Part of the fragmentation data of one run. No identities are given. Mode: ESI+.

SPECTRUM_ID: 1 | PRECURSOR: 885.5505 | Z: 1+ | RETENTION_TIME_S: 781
215.9383 <0.021>
334.0387 <0.023>
486.4394 <0.022>
519.2364 <0.104>
547.2328 <1.000>
579.2604 <0.157>
606.2407 <0.180>
607.2535 <0.695>
857.5490 <0.037>
885.5529 <0.158>
$$$$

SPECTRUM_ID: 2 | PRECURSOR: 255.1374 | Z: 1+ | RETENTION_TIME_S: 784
80.0403 <0.026>
80.8948 <0.028>
117.0680 <0.027>
118.9711 <0.114>
123.1166 <0.033>
186.8883 <0.167>
255.1385 <1.000>
$$$$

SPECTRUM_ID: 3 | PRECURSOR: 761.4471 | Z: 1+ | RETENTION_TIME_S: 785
90.9764 <0.032>
195.0026 <0.118>
226.9510 <0.043>
249.0042 <0.022>
285.2414 <0.036>
325.2341 <0.182>
535.4326 <1.000>
551.2504 <0.082>
589.4232 <0.047>
761.4429 <0.078>
$$$$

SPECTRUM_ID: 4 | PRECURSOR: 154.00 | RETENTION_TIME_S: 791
84.9597 <0.729>
89.0019 <0.410>
89.9506 <0.155>
90.0006 <0.863>
98.0068 <0.120>
99.0059 <0.216>
101.0112 <0.529>
112.9665 <1.000>
112.9782 <0.147>
113.0168 <0.164>
113.9635 <0.214>
119.9571 <0.145>
130.9772 <0.210>
141.9588 <0.115>
$$$$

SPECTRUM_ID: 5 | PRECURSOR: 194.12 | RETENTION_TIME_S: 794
82.9331 <0.029>
107.0488 <0.045>
111.9682 <0.200>
116.9483 <0.020>
117.9560 <0.020>
118.9535 <0.018>
123.9695 <0.028>
129.9560 <0.023>
129.9787 <0.074>
135.0438 <0.525>
141.9700 <0.125>
155.9747 <0.018>
170.9718 <0.095>
194.1172 <1.000>
$$$$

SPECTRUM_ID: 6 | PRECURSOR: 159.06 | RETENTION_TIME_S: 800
76.9280 <0.105>
76.9330 <0.064>
88.9683 <0.202>
89.9398 <0.111>
90.9475 <0.268>
105.9346 <0.105>
107.9503 <0.245>
114.0548 <0.063>
117.9594 <0.176>
125.9608 <0.263>
128.9505 <1.000>
135.9452 <0.538>
146.9611 <0.561>
153.9557 <0.340>
$$$$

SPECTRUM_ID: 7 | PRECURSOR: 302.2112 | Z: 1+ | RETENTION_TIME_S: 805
84.9595 <0.043>
123.1161 <0.006>
193.0869 <0.006>
207.1025 <0.007>
214.1585 <0.045>
219.8980 <0.022>
229.1819 <0.105>
237.8839 <0.009>
237.9075 <0.105>
255.8847 <0.011>
255.9174 <0.013>
256.8830 <0.010>
278.8481 <0.007>
302.2107 <1.000>
$$$$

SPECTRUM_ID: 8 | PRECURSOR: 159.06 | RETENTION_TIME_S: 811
76.9278 <0.065>
88.9683 <0.215>
89.9398 <0.120>
90.9475 <0.292>
105.9346 <0.111>
107.9502 <0.266>
113.9633 <0.057>
117.0544 <0.059>
117.9594 <0.065>
125.9608 <0.285>
128.9505 <1.000>
135.9452 <0.549>
146.9612 <0.550>
153.9557 <0.324>
$$$$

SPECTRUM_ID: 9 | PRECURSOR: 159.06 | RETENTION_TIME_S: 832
88.9684 <0.210>
89.9398 <0.111>
90.9476 <0.300>
99.0439 <0.081>
105.9345 <0.092>
107.9503 <0.255>
113.0595 <0.057>
117.0543 <0.079>
123.9452 <0.070>
125.9608 <0.248>
128.9505 <1.000>
135.9452 <0.524>
146.9611 <0.573>
153.9557 <0.334>
$$$$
